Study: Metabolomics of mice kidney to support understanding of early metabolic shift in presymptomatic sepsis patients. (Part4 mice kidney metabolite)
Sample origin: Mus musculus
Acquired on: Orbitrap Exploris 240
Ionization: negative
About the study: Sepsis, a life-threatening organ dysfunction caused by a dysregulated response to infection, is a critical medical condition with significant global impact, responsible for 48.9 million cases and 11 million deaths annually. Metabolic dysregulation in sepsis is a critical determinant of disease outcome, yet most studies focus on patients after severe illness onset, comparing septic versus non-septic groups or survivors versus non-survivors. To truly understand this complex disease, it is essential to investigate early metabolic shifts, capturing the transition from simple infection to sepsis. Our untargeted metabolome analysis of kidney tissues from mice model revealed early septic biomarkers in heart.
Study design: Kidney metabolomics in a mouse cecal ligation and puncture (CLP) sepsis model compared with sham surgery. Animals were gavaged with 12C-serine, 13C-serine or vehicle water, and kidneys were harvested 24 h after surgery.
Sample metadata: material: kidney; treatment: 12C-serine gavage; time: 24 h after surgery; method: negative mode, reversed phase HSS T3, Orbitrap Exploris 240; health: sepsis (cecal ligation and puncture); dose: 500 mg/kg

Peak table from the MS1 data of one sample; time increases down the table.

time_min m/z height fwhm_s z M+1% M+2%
1.27 143.035 1.1e5 6 - - -
1.27 339.026 5.9e4 3 - - -
1.27 227.077 5.0e4 3 - - -
1.28 321.131 1.1e5 3 - - -
1.28 279.005 6.6e4 3 - - -
1.28 162.077 5.3e4 3 - - -
1.28 174.041 5.3e4 3 - - -
1.28 230.126 5.0e4 3 - - -
1.30 116.035 6.1e4 3 - - -
1.31 142.999 3.4e5 3 - - -
1.31 87.009 2.9e5 4 - - -
1.31 323.060 2.3e5 3 - - -
1.31 215.869 1.6e5 5 - - -
1.31 125.873 1.6e5 3 - - -
1.31 164.039 1.5e5 3 - - -
1.31 115.004 1.3e5 3 - - -
1.31 640.141 1.1e5 3 - - -
1.31 159.870 1.0e5 3 - - -
1.31 174.089 8.1e4 3 - - -
1.32 245.044 4.1e5 3 - - -
1.32 216.994 4.0e5 3 - - -
1.32 244.142 4.0e5 3 - - -
1.32 196.986 3.8e5 3 - - -
1.32 237.934 3.1e5 4 - - -
1.32 247.963 2.1e5 3 - - -
1.32 272.993 1.9e5 3 - - -
1.32 74.025 1.6e5 3 - - -
1.32 126.905 1.6e5 6 - - -
1.32 256.992 1.5e5 3 - - -
1.32 99.009 1.5e5 3 - - -
1.32 247.041 1.5e5 2 - - -
1.32 129.019 1.1e5 4 - - -
1.32 303.921 9.2e4 7 - - -
1.32 263.039 7.4e4 7 - - -
1.32 117.019 5.8e4 3 - - -
1.32 305.918 5.4e4 7 - - -
1.32 242.016 5.1e4 2 - - -
1.33 260.089 1.7e5 6 - - -
1.33 527.139 1.6e5 3 - - -
1.33 131.035 1.4e5 4 - - -
